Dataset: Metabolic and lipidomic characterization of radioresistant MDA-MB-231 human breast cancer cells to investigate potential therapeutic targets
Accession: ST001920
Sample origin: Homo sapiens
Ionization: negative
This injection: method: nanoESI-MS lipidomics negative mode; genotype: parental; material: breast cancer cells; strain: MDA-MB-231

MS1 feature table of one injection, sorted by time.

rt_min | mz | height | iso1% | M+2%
0.82 | 593.3 | 3.3e3 | - | -
0.82 | 569.2 | 2.8e3 | - | -
0.82 | 718.6 | 5.9e3 | - | -
0.82 | 835.6 | 5.3e3 | - | -
0.82 | 588.2 | 4.4e3 | - | -
0.82 | 552.1 | 3.3e3 | - | -
0.82 | 1042.8 | 2.6e3 | - | -
0.82 | 1037.6 | 2.4e3 | - | -
0.82 | 567.2 | 4.8e3 | - | -
0.82 | 556.6 | 4.2e3 | - | -
0.82 | 833.9 | 3.7e3 | - | -
0.82 | 1013.5 | 2.9e3 | - | -
0.82 | 746.5 | 2.7e3 | - | -
0.82 | 750.7 | 2.5e3 | - | -
0.82 | 549.3 | 2.5e3 | - | -
0.82 | 511.0 | 5.3e3 | - | -
0.82 | 567.3 | 4.4e3 | - | -
0.82 | 583.7 | 4.1e3 | - | -
0.82 | 615.3 | 3.3e3 | - | -
0.82 | 540.3 | 3.3e3 | 40 | -
0.82 | 775.5 | 3.3e3 | - | -
0.82 | 576.0 | 3.1e3 | - | -
0.82 | 819.7 | 3.0e3 | - | -
0.82 | 634.1 | 2.7e3 | - | -
0.82 | 846.4 | 2.6e3 | - | -
0.82 | 809.5 | 4.4e3 | - | -
0.82 | 580.1 | 3.6e3 | - | -
0.82 | 533.2 | 3.1e3 | - | -
0.82 | 764.5 | 3.0e3 | - | -
0.82 | 774.5 | 2.9e3 | - | -
0.82 | 844.4 | 2.9e3 | - | -
0.82 | 792.4 | 2.8e3 | 78 | -
0.83 | 761.4 | 5.9e3 | - | -
0.83 | 582.0 | 3.2e3 | - | -
0.83 | 836.1 | 3.1e3 | - | -
0.83 | 599.9 | 3.0e3 | 52 | -
0.83 | 833.1 | 2.6e3 | - | -
0.83 | 747.3 | 4.3e3 | - | -
0.83 | 510.3 | 3.7e3 | - | -
0.83 | 1067.3 | 3.5e3 | - | -
0.83 | 819.4 | 3.5e3 | - | -
0.83 | 887.2 | 3.1e3 | - | -
0.83 | 557.5 | 2.7e3 | - | -
0.83 | 837.5 | 2.3e3 | - | -
0.83 | 863.6 | 6.3e3 | 59 | -
0.83 | 886.6 | 6.2e3 | - | -
0.83 | 722.6 | 2.7e3 | - | -
0.83 | 641.9 | 2.4e3 | - | -
0.83 | 861.6 | 4.5e3 | 56 | -
0.83 | 639.5 | 2.5e3 | - | -
0.83 | 777.6 | 2.5e3 | - | -
0.83 | 606.4 | 3.8e3 | - | -
0.83 | 1043.6 | 3.2e3 | 64 | -
0.83 | 550.3 | 3.2e3 | - | -
0.83 | 580.0 | 3.1e3 | - | -
0.83 | 577.6 | 3.0e3 | - | -
0.83 | 872.6 | 2.8e3 | - | -
0.83 | 783.3 | 2.8e3 | - | -
0.83 | 552.4 | 2.7e3 | - | -
0.83 | 569.2 | 2.7e3 | 51 | -
0.83 | 1043.6 | 2.7e3 | 77 | -
0.83 | 512.1 | 2.5e3 | - | -
0.83 | 633.5 | 2.4e3 | - | -
0.84 | 761.5 | 4.6e3 | 68 | -
0.84 | 592.2 | 4.3e3 | - | -
0.84 | 592.2 | 3.9e3 | - | -
0.84 | 1040.8 | 3.4e3 | - | -
0.84 | 631.0 | 3.3e3 | - | -
0.84 | 548.9 | 2.7e3 | - | -
0.84 | 811.5 | 2.6e3 | - | -
0.84 | 766.5 | 2.5e3 | - | -
0.84 | 890.6 | 2.4e3 | - | -
0.84 | 785.1 | 5.7e3 | - | -
0.84 | 596.2 | 5.5e3 | - | -
0.84 | 1040.2 | 3.5e3 | 83 | -
0.84 | 1066.0 | 3.2e3 | - | -
0.84 | 596.9 | 3.1e3 | - | -
0.84 | 791.4 | 2.6e3 | - | -
0.84 | 540.2 | 4.2e3 | - | -
0.84 | 1086.3 | 2.5e3 | - | -
0.84 | 835.6 | 6.1e3 | - | -
0.84 | 590.1 | 3.8e3 | - | -
0.85 | 748.5 | 4.2e3 | - | -
0.85 | 719.6 | 3.4e3 | - | -
0.85 | 775.6 | 2.9e3 | - | -
0.85 | 1039.8 | 2.8e3 | - | -
0.85 | 1088.1 | 2.6e3 | - | -
0.85 | 810.9 | 2.4e3 | - | -
0.85 | 810.4 | 4.7e3 | - | -
0.85 | 580.9 | 3.8e3 | - | -
0.85 | 821.6 | 2.5e3 | - | -
0.85 | 818.6 | 4.4e3 | 71 | -
0.85 | 842.5 | 3.3e3 | - | -
0.85 | 594.8 | 3.0e3 | - | -
0.85 | 556.2 | 2.7e3 | - | -
0.85 | 1014.6 | 3.2e3 | - | -
0.85 | 1061.4 | 2.6e3 | 97 | -
0.85 | 598.1 | 2.5e3 | - | -
0.85 | 804.6 | 3.3e3 | - | -
0.85 | 579.1 | 3.2e3 | - | -
0.85 | 812.4 | 2.7e3 | - | -
0.85 | 778.6 | 2.6e3 | - | -
0.85 | 818.1 | 2.6e3 | - | -
0.86 | 863.6 | 6.4e3 | - | -
0.86 | 577.7 | 4.2e3 | - | -
0.86 | 758.7 | 3.7e3 | - | -
0.86 | 762.3 | 3.6e3 | - | -
0.86 | 790.8 | 3.4e3 | - | -
0.86 | 819.2 | 3.2e3 | - | -
0.86 | 550.0 | 3.1e3 | - | -
0.86 | 805.2 | 3.0e3 | - | -
0.86 | 1067.5 | 2.9e3 | - | -
0.86 | 1068.9 | 2.9e3 | 101 | -
0.86 | 550.8 | 2.8e3 | - | -
0.86 | 630.0 | 2.7e3 | - | -
0.86 | 508.0 | 2.5e3 | - | -
0.86 | 1087.7 | 2.5e3 | - | -
0.86 | 624.2 | 2.3e3 | - | -
0.86 | 810.5 | 4.1e3 | - | -
0.86 | 646.8 | 2.5e3 | 64 | -
0.86 | 569.4 | 2.4e3 | - | -
0.86 | 559.2 | 6.3e3 | - | -
0.86 | 534.2 | 4.6e3 | - | -
0.86 | 806.9 | 4.1e3 | - | -
0.86 | 618.3 | 3.7e3 | - | -
0.86 | 581.0 | 2.7e3 | - | -
0.86 | 758.1 | 4.6e3 | - | -
0.86 | 632.1 | 3.2e3 | - | -
0.86 | 792.5 | 3.1e3 | - | -
0.86 | 640.0 | 2.8e3 | - | -
0.86 | 577.2 | 2.7e3 | - | -
0.86 | 610.1 | 5.9e3 | - | -
0.86 | 746.5 | 3.1e3 | - | -
0.86 | 597.0 | 3.0e3 | - | -
0.86 | 512.0 | 2.8e3 | - | -
0.86 | 812.1 | 2.4e3 | - | -
0.87 | 596.0 | 4.6e3 | - | -
0.87 | 615.7 | 4.3e3 | 58 | -
0.87 | 864.6 | 3.9e3 | 51 | -
0.87 | 1012.5 | 2.9e3 | - | -
0.87 | 838.5 | 2.8e3 | 68 | -
0.87 | 816.5 | 2.6e3 | 69 | -
0.87 | 607.9 | 4.7e3 | - | -
0.87 | 538.5 | 4.2e3 | - | -
0.87 | 835.9 | 3.7e3 | - | -
0.87 | 819.4 | 3.5e3 | - | -
0.87 | 750.4 | 3.1e3 | 75 | -
0.87 | 762.3 | 3.1e3 | - | -
0.87 | 837.6 | 2.5e3 | - | -
0.87 | 617.4 | 2.4e3 | - | -
0.87 | 618.1 | 3.2e3 | 54 | -
0.87 | 631.1 | 3.1e3 | - | -
0.87 | 630.2 | 2.6e3 | - | -
0.87 | 857.6 | 2.5e3 | - | -
0.87 | 835.6 | 5.5e3 | - | -
0.87 | 616.0 | 5.4e3 | - | -
0.87 | 1066.3 | 3.6e3 | - | -
0.87 | 1058.5 | 2.7e3 | - | -
0.87 | 576.5 | 2.4e3 | - | -
0.87 | 507.1 | 2.4e3 | - | -
0.88 | 596.2 | 5.4e3 | - | -
0.88 | 587.7 | 5.0e3 | 62 | -
0.88 | 509.4 | 5.9e3 | - | -
0.88 | 808.2 | 4.9e3 | - | -
0.88 | 558.1 | 4.6e3 | - | -
0.88 | 576.1 | 3.8e3 | - | -
0.88 | 716.5 | 2.4e3 | - | -
0.88 | 785.0 | 6.0e3 | - | -
0.88 | 538.1 | 5.4e3 | - | -
0.88 | 551.1 | 3.7e3 | - | -
0.88 | 540.0 | 2.8e3 | - | -
0.88 | 744.6 | 2.4e3 | - | -
0.88 | 617.2 | 3.6e3 | - | -
0.88 | 1038.8 | 3.2e3 | - | -
0.88 | 1062.6 | 3.2e3 | 95 | -
0.88 | 634.9 | 2.8e3 | - | -
0.88 | 590.6 | 2.5e3 | - | -
0.88 | 777.6 | 2.4e3 | - | -
0.88 | 773.5 | 2.4e3 | - | -
0.88 | 539.3 | 5.7e3 | - | -
0.88 | 805.5 | 3.8e3 | - | -
0.88 | 1014.7 | 3.2e3 | 63 | -
0.88 | 1040.4 | 3.1e3 | - | -
0.88 | 618.0 | 3.1e3 | - | -
0.88 | 1066.6 | 3.0e3 | - | -
0.88 | 837.5 | 2.8e3 | - | -
0.88 | 552.0 | 2.8e3 | - | -
0.89 | 809.2 | 4.8e3 | 81 | -
0.89 | 718.6 | 4.6e3 | - | -
0.89 | 872.6 | 2.8e3 | - | -
0.89 | 883.7 | 2.5e3 | - | -
0.89 | 622.2 | 2.5e3 | - | -
0.89 | 567.1 | 5.2e3 | - | -
0.89 | 789.1 | 4.7e3 | - | -
0.89 | 1038.6 | 3.2e3 | - | -
0.89 | 1042.7 | 2.7e3 | - | -
0.89 | 845.4 | 2.6e3 | - | -
0.89 | 846.5 | 2.4e3 | 67 | -
0.89 | 582.3 | 5.0e3 | - | -
0.89 | 836.5 | 4.3e3 | - | -
